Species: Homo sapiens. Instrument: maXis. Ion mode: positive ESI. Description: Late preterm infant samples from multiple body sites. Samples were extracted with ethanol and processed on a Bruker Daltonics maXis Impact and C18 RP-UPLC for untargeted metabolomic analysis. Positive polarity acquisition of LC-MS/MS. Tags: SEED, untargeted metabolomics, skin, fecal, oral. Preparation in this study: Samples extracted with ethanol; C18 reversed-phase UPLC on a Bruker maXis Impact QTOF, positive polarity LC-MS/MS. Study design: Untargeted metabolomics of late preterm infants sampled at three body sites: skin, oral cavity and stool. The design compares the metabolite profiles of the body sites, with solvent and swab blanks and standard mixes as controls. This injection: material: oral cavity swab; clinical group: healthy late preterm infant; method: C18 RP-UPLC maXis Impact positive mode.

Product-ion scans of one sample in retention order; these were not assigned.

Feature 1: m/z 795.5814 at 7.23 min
strong (>30%): 795.584
weak (<5%): 89.064 133.093 177.121 261.235 792.634 793.513 793.561 794.014

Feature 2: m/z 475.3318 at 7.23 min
strong (>30%): 217.139 223.061 303.200 322.244 322.744 359.230 377.239 472.323 472.824 473.367 475.331
medium (5-30%): 85.107 89.065 112.034 131.008 133.093 149.020 167.031 226.145 285.191 285.258 473.326

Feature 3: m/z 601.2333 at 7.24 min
strong (>30%): 601.234
medium (5-30%): 233.090 381.113 479.191
weak (<5%): 89.064 121.071 133.093 149.067 177.121 234.093 261.123 365.153 382.117 409.145 421.146 480.195 599.386

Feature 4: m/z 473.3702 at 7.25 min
strong (>30%): 217.139 303.200 322.242 473.368
medium (5-30%): 85.107 89.063 112.035 131.009 133.092 144.085 149.019 167.030 177.122 221.054 223.062 226.145 239.067 285.187 304.202 322.745 359.228 377.239

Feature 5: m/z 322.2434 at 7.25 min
strong (>30%): 149.020 167.031 285.186 303.200
medium (5-30%): 81.074 93.025 112.033 131.008 197.023 217.138 223.062 267.177 304.201 305.211
weak (<5%): 121.041

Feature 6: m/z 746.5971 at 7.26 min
strong (>30%): 89.065 133.093 177.121 746.598
medium (5-30%): 85.107 87.049 113.139 117.097 127.155 175.106 183.220 221.150 265.177 271.277 315.304 547.360 729.571 730.575
weak (<5%): 99.123 178.124 309.207 333.169

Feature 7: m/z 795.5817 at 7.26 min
strong (>30%): 795.582
weak (<5%): 89.065 133.093 177.121 792.501 792.635 793.014 793.515 793.566 794.019

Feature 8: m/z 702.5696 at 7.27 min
strong (>30%): 89.065 133.093 177.121 359.200 365.153 702.571
medium (5-30%): 71.090 85.106 87.049 99.122 113.138 117.097 127.155 134.097 221.149 265.178 315.305 360.204 366.157 503.329 685.542 686.545

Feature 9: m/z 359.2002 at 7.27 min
strong (>30%): 105.039 163.084 359.201
medium (5-30%): 189.054 207.066 233.082 251.094 277.112 321.138 340.233
weak (<5%): 106.043 123.125 149.067 163.038 164.091 181.047 215.036 225.076 283.040 340.737 356.302 357.301

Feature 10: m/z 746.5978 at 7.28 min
strong (>30%): 89.065 133.093 177.121 746.600
medium (5-30%): 71.091 85.106 87.049 111.122 113.138 117.098 127.155 131.077 134.097 175.105 183.220 221.150 265.178 271.276 315.305 547.360 729.570 730.575

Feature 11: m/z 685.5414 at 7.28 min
strong (>30%): 89.065 133.092 177.121 683.458
medium (5-30%): 71.089 85.106 87.049 99.122 111.123 117.096 127.155 134.096 147.089 149.104 165.101 166.099 175.105 221.151 305.264 682.428 683.384 683.945

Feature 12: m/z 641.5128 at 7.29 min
strong (>30%): 89.065 133.093 177.121 639.432
medium (5-30%): 71.090 85.106 87.049 113.139 117.098 121.071 127.155 134.097 144.084 163.084 166.098 178.126 221.150 261.233 305.263 407.220 451.250 639.915

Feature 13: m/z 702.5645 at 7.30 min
strong (>30%): 89.064 133.092 177.120 365.150 702.564
medium (5-30%): 85.105 87.048 113.138 117.096 127.154 131.076 134.095 183.220 221.146 265.175 271.276 315.302 359.198 366.155 503.329 685.536 686.541

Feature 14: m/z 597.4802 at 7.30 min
strong (>30%): 89.064 133.092 177.120 595.405
medium (5-30%): 71.090 85.106 87.048 99.122 117.097 134.093 144.084 149.066 163.084 221.148 233.090 261.231 359.197 381.110 595.884
weak (<5%): 113.137 178.124 305.257

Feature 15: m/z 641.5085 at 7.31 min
strong (>30%): 89.064 133.092 177.119 639.425
medium (5-30%): 85.106 87.049 90.067 97.105 117.095 134.096 166.098 175.104 221.147 639.906
weak (<5%): 71.090 99.121 113.136 135.086 451.246 459.300 592.404 638.406

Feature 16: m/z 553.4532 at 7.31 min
strong (>30%): 89.064 133.091 177.120 551.376
medium (5-30%): 71.089 85.106 87.049 90.066 107.078 113.136 134.096 144.083 327.216 333.201 371.240 551.850
weak (<5%): 97.106 99.121 178.122 287.155 289.170 495.279

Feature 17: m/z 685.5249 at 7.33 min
strong (>30%): 89.062 133.090 177.117
medium (5-30%): 71.088 85.104 87.047 113.137 117.095 127.152 131.074 134.093 175.102 183.217 221.142 271.269 315.298 355.292 651.386 682.422 683.437 683.930
weak (<5%): 90.068

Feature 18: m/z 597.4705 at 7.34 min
strong (>30%): 89.063 133.089 177.117
medium (5-30%): 85.104 87.047 111.120 117.094 127.152 134.093 149.064 163.079 221.145 371.234 415.267 595.389 595.870
weak (<5%): 71.090 257.253 265.173 315.297 563.334 583.455

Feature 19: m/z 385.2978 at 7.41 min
strong (>30%): 385.297
medium (5-30%): 207.056 233.072 251.085 277.100
weak (<5%): 89.061 161.067 163.032 174.076 181.040 183.079 205.094 225.068 227.103 271.137 274.184 293.143 303.113 321.128 362.237 362.740 365.149

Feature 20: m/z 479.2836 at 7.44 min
strong (>30%): 137.002 219.009
medium (5-30%): 191.013 193.065 200.997 220.012 237.019 275.073 293.083 349.146
weak (<5%): 89.062 133.088 147.023

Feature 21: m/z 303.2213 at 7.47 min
strong (>30%): 89.025
medium (5-30%): 71.015 99.010 145.089

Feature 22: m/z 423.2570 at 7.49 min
strong (>30%): 152.998 162.982 180.993
medium (5-30%): 134.987 199.004
weak (<5%): 181.996 237.056

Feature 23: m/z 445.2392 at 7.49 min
strong (>30%): 443.341 445.239
medium (5-30%): 179.071 259.038 315.102 333.112 389.176
weak (<5%): 177.032 343.170 371.165 390.179

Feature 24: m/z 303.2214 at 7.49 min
strong (>30%): 89.026
medium (5-30%): 71.016 99.010 145.088 179.003 249.046
weak (<5%): 85.105 205.020

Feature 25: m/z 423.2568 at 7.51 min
strong (>30%): 152.997 162.982 180.993
medium (5-30%): 134.986 199.003
weak (<5%): 181.996 237.056

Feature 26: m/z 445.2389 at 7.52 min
strong (>30%): 443.341 445.239
medium (5-30%): 179.071 259.038 315.102 333.113 389.176

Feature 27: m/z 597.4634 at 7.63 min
strong (>30%): 375.147 595.258
medium (5-30%): 89.062 133.089 177.115 261.112 376.151 473.221
weak (<5%): 595.373

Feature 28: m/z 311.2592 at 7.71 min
strong (>30%): 105.036 149.062
medium (5-30%): 311.260

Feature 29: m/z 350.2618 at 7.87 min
strong (>30%): 112.030 131.003 149.014 167.024 223.051 313.209 331.219
medium (5-30%): 93.023 95.088 99.022 121.035 231.146 295.198 313.271 332.221
weak (<5%): 71.089 81.071 109.102 314.206 333.221

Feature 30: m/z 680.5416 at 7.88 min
strong (>30%): 231.146 350.262 350.763 353.270
medium (5-30%): 112.030 121.035 223.052 337.107 351.267 354.273 365.139 387.246 677.487
weak (<5%): 678.491

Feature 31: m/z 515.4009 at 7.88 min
strong (>30%): 112.030 223.051 231.146 350.261 350.763 515.395
medium (5-30%): 85.104 121.034 131.002 149.013 167.025 313.210 331.220 332.223 351.261 387.245 405.249
weak (<5%): 232.153 233.143 314.208 388.248 513.325

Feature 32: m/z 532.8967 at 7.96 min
strong (>30%): 531.390
medium (5-30%): 87.044 108.086 117.091 157.125 171.054 175.134 325.205 367.238 367.735 368.241 530.388
weak (<5%): 99.083 233.116

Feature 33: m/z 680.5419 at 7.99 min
strong (>30%): 350.262 350.763 353.270
medium (5-30%): 231.146 337.108 351.265 354.272 365.139 366.145 387.246 677.487
weak (<5%): 240.151 331.219

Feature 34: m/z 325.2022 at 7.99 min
strong (>30%): 186.224 325.201
medium (5-30%): 184.206

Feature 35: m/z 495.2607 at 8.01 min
strong (>30%): 383.133 439.197 495.261
medium (5-30%): 89.061 133.087 177.116 283.175 327.071 384.133 411.368 440.198 493.332
weak (<5%): 261.114 339.233 439.142 441.201

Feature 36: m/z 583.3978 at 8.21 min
strong (>30%): 583.398
weak (<5%): 117.093 155.106 175.134 186.128 232.134 233.177 267.160 295.082 313.198 317.180 323.078 331.209 389.254 447.302 448.302 505.345 563.386 564.385 580.375 580.893 581.407

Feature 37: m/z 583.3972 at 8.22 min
strong (>30%): 583.399
weak (<5%): 111.084 117.093 175.131 180.993 235.007 262.998 313.202 331.215 337.109 371.246 389.255 447.296 505.326 563.383 580.400 580.883 581.352 581.411

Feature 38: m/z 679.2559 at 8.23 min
strong (>30%): 337.108 365.140
medium (5-30%): 338.108 366.142

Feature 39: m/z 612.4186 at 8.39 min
strong (>30%): 612.418
medium (5-30%): 180.990
weak (<5%): 99.009 117.093 175.133 179.073 209.060 265.124 269.140 283.264 315.096 371.248 389.174 389.246 417.242 447.299 505.340 561.247 563.382 609.336 609.414 610.340

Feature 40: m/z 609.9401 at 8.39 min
strong (>30%): 99.009 117.092 155.072 175.133 180.993 209.059 233.173 265.120 283.267 313.201 331.209 389.258 447.296 505.337 563.372
medium (5-30%): 157.110 173.080 227.101 353.061 429.290 553.263 607.412

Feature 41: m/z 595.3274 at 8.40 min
strong (>30%): 180.992
medium (5-30%): 89.024 99.009 117.093 152.996 155.071 162.981 173.082 175.133 196.990 199.003 229.148 235.003 237.052 262.994 465.197 593.404 593.454
weak (<5%): 157.126 233.174 353.067 409.130

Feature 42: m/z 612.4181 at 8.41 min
strong (>30%): 612.419
weak (<5%): 87.047 117.091 155.071 157.105 175.135 180.991 186.125 233.173 269.135 313.198 315.101 331.211 389.169 389.254 447.294 505.336 563.377 609.336 609.409 609.921 610.354

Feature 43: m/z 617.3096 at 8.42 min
strong (>30%): 315.101 540.007 617.310
medium (5-30%): 167.070 179.069 259.034 269.137 275.030 331.093 389.174 393.969 415.975 455.985 475.997 477.991 543.235 558.019 561.249 613.925
weak (<5%): 270.143 333.114 487.177

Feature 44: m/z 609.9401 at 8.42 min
strong (>30%): 117.092 157.104 175.135 180.991 313.204 389.252 447.297 505.338
medium (5-30%): 99.010 155.072 157.124 186.128 233.179 255.157 267.158 331.208 337.104 371.239 409.133 506.343 563.382 607.316

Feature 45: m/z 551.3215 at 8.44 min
strong (>30%): 551.322
medium (5-30%): 449.251 451.269 477.245 549.303
weak (<5%): 89.060 133.088 157.016 177.112 338.111 393.191 419.173 421.186 422.186 450.258 452.273 478.252 493.244 494.243 495.255 496.269 549.404

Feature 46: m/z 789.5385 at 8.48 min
strong (>30%): 184.075 789.540
medium (5-30%): 309.288 337.106 445.235 446.233 551.328 787.432 787.507
weak (<5%): 310.283 787.598 787.945

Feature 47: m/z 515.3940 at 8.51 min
strong (>30%): 515.394
weak (<5%): 239.064 299.067 477.336

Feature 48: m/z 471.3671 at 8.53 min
strong (>30%): 471.368
medium (5-30%): 261.113 469.360

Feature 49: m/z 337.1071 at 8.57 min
strong (>30%): 337.107
medium (5-30%): 335.183

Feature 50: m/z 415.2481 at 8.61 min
strong (>30%): 415.249
medium (5-30%): 309.282
weak (<5%): 243.102 413.321

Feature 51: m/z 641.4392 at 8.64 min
strong (>30%): 641.439
weak (<5%): 99.083 117.092 157.104 175.135 186.126 233.175 303.144 313.204 325.201 331.211 337.106 338.114 371.236 389.256 447.299 448.300 505.341 563.381 621.424 622.423 638.425

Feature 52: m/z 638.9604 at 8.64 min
strong (>30%): 117.092 157.121 175.135 186.127 233.174 303.143 325.201 337.107 389.252 447.297 505.338 563.380 621.421
medium (5-30%): 87.046 99.082 157.108 215.150 313.198 326.204 371.244 429.285 506.337

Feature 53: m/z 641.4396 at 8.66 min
strong (>30%): 641.438
medium (5-30%): 325.202
weak (<5%): 81.033 117.093 157.109 175.136 186.127 215.146 233.175 331.212 337.108 338.117 389.252 429.283 447.291 448.301 505.338 563.376 621.422 638.428 638.931 639.902

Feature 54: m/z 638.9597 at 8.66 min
strong (>30%): 99.082 117.092 157.124 175.134 233.176 313.202 325.201 326.208 331.213 337.108 389.255 447.292 505.337 563.373 621.415
medium (5-30%): 157.105 186.127 291.218 303.144 390.254 506.347 635.431

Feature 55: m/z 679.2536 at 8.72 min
strong (>30%): 337.106 365.138
medium (5-30%): 338.110 366.141

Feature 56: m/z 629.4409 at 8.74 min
strong (>30%): 115.076
medium (5-30%): 99.082 117.091 133.085 157.124 173.119 175.136 185.119 267.011 311.189 329.193 337.104 387.240 445.279 503.317 505.336 561.359 563.384 621.416 626.405 627.436 629.437

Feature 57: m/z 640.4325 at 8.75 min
strong (>30%): 640.429
medium (5-30%): 115.074 325.201 337.107
weak (<5%): 117.089 133.090 185.117 283.269 305.151 326.199 331.208 338.109 387.238 389.252 447.292 503.321 563.384 621.430 637.423 637.916

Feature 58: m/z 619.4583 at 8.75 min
strong (>30%): 477.991 540.008
medium (5-30%): 289.944 331.956 351.962 353.955 393.972 413.980 415.977 455.989 475.996 541.011 558.019 617.463
weak (<5%): 117.091 291.938

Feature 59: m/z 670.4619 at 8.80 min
strong (>30%): 670.461
weak (<5%): 117.091 157.105 175.134 186.128 233.174 255.161 325.202 326.203 331.210 365.140 367.147 371.242 389.254 390.259 447.295 505.336 506.340 545.369 563.369 621.422 667.449

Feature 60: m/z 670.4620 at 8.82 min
strong (>30%): 670.462
weak (<5%): 115.077 117.092 157.106 175.133 186.129 233.177 313.203 314.208 325.202 331.208 365.142 366.144 389.255 429.290 447.294 448.301 505.340 563.382 564.383 621.424 622.422

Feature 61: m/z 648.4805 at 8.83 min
strong (>30%): 337.108
medium (5-30%): 87.045 117.093 137.108 157.125 175.135 338.110
weak (<5%): 99.082 108.088 233.177

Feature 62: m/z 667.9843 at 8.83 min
strong (>30%): 117.092 157.107 157.123 175.135 186.126 233.175 365.138 389.254 447.293 505.335 563.382 621.426
medium (5-30%): 99.083 115.077 118.096 176.138 325.202 331.213 371.247 390.255 448.302 564.380

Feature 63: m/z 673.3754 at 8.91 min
strong (>30%): 670.461 670.963 671.465
medium (5-30%): 407.208 669.955 673.372
